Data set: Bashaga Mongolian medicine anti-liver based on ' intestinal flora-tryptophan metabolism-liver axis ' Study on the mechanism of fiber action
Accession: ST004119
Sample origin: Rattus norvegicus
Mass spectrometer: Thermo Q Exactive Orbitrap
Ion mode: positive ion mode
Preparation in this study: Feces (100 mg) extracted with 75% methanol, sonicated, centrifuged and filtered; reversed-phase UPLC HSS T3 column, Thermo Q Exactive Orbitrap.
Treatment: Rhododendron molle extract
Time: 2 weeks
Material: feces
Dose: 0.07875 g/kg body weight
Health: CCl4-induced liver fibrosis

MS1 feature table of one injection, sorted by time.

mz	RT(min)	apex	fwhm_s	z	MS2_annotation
439.3197	4.74	2.7e6	15	1
316.2846	4.78	5.5e6	9	1
441.3364	4.78	4.4e6	15	1	C29H45O3+
279.2318	4.82	4.7e6	17	1
347.2580	4.82	4.5e6	11	1	C22H35O3+
297.2424	4.82	4.2e6	17	1
355.2458	4.82	4.0e6	15	1
209.1536	4.82	2.9e6	9	-	C13H21O2+
469.3313	4.82	2.7e6	11	1	C30H45O4+
329.2474	4.85	2.1e7	11	1	C22H33O2+
482.3300	4.85	7.6e6	9	1	C27H48NO4S+
387.3580	4.85	5.2e6	9	1	C22H47N2O3+
391.2841	4.92	1.3e7	9	1
302.2689	4.92	6.8e6	9	1
285.6643	4.92	3.1e6	9	2
473.3262	4.96	5.8e6	13	1	C29H45O5+
343.2955	5.00	5.8e6	9	1
242.2842	5.03	2.8e6	11	1	C16H36N+
345.0868	5.10	2.1e7	9	1
269.0808	5.10	5.5e6	9	1
274.2740	5.14	8.0e6	11	1
387.2528	5.18	6.1e6	11	1
405.2634	5.18	2.8e6	11	1
389.2685	5.21	1.5e7	11	1	C24H37O4+
228.2686	5.21	5.5e6	11	1
423.2741	5.21	4.1e6	9	1	C24H39O6+
423.3217	5.25	1.3e7	9	1
445.3043	5.25	4.5e6	9	1
457.3312	5.29	5.2e6	17	1	C29H45O4+
425.3412	5.32	9.2e6	11	1	C29H45O2+
595.3486	5.32	7.9e6	9	1
439.3206	5.32	4.1e6	22	1	C29H43O3+
471.3469	5.36	6.2e6	11	1
330.2638	5.36	4.8e6	11	1	C18H36NO4+
453.3361	5.36	3.4e6	11	1	C30H45O3+
277.2162	5.39	2.7e6	11	1
102.0343	5.43	1.2e7	114	-
367.3317	5.47	6.9e6	6	1	C22H43N2O2+
443.3519	5.47	5.9e6	19	1	C29H47O3+
111.0395	5.47	4.7e6	101	-
375.2890	5.50	7.5e7	9	1
318.3001	5.50	5.0e6	11	-
407.2791	5.50	4.5e6	9	1	C24H39O5+
617.3302	5.50	3.4e6	11	-
429.2610	5.50	3.2e6	9	1
302.3052	5.54	1.1e7	9	1
270.3154	5.57	5.5e7	8	1	C18H40N+
300.2896	5.57	7.8e6	15	1
288.2896	5.61	8.7e7	13	1
270.2791	5.61	7.7e6	10	1
357.2786	5.64	2.4e9	10	1
339.2681	5.64	7.3e7	10	1
221.1535	5.64	6.0e7	10	1	C14H21O2+
161.1325	5.64	3.0e7	10	1	C12H17+
275.2004	5.64	2.2e7	10	1	C18H27O2+
321.2575	5.64	1.2e7	10	1	C24H33+
175.1481	5.64	1.2e7	10	1	C13H19+
247.1691	5.64	1.1e7	10	1	C16H23O2+
243.2106	5.64	1.1e7	10	1	C18H27+
135.1169	5.64	1.0e7	10	1
189.1637	5.64	8.5e6	10	1	C14H21+
207.1379	5.64	8.2e6	10	1	C13H19O2+
804.5646	5.64	7.3e6	15	2
147.1168	5.64	6.7e6	10	1
215.1794	5.64	6.6e6	10	1
373.2001	5.64	6.4e6	8	-
149.1325	5.64	6.1e6	10	-
229.1950	5.64	5.8e6	10	1	C17H25+
181.1222	5.64	5.8e6	10	1
235.1691	5.64	5.5e6	10	1
785.5914	5.64	5.3e6	10	1
289.2161	5.64	5.2e6	10	1
203.1794	5.64	5.2e6	10	-
195.1380	5.64	4.9e6	10	-
233.1535	5.64	4.9e6	10	-
133.1013	5.64	4.8e6	10	1
201.1637	5.64	4.8e6	10	1
344.3163	5.64	4.7e6	8	-
261.1848	5.64	4.7e6	10	1
119.0858	5.64	4.6e6	10	-
203.1430	5.64	4.6e6	8	-
413.2661	5.64	3.8e6	8	-
257.2261	5.64	3.5e6	10	1
391.2109	5.64	3.5e6	8	-
163.1481	5.64	3.0e6	13	-
121.1015	5.64	3.0e6	19	-
301.2156	5.64	2.9e6	10	-
447.2184	5.64	2.7e6	10	-
501.3188	5.64	2.7e6	10	1
616.4054	5.64	2.7e6	8	2
249.1848	5.64	2.7e6	13	-
608.4190	5.68	8.3e6	10	2
281.2474	5.68	6.6e6	10	1
118.0654	5.68	5.1e6	10	-
475.3393	5.68	4.5e6	10	1
263.2368	5.68	3.8e6	10	-
299.2579	5.68	3.0e6	13	-
617.3303	5.71	5.4e6	8	1
431.2761	5.71	4.5e6	6	-
167.0129	5.75	4.0e6	88	1
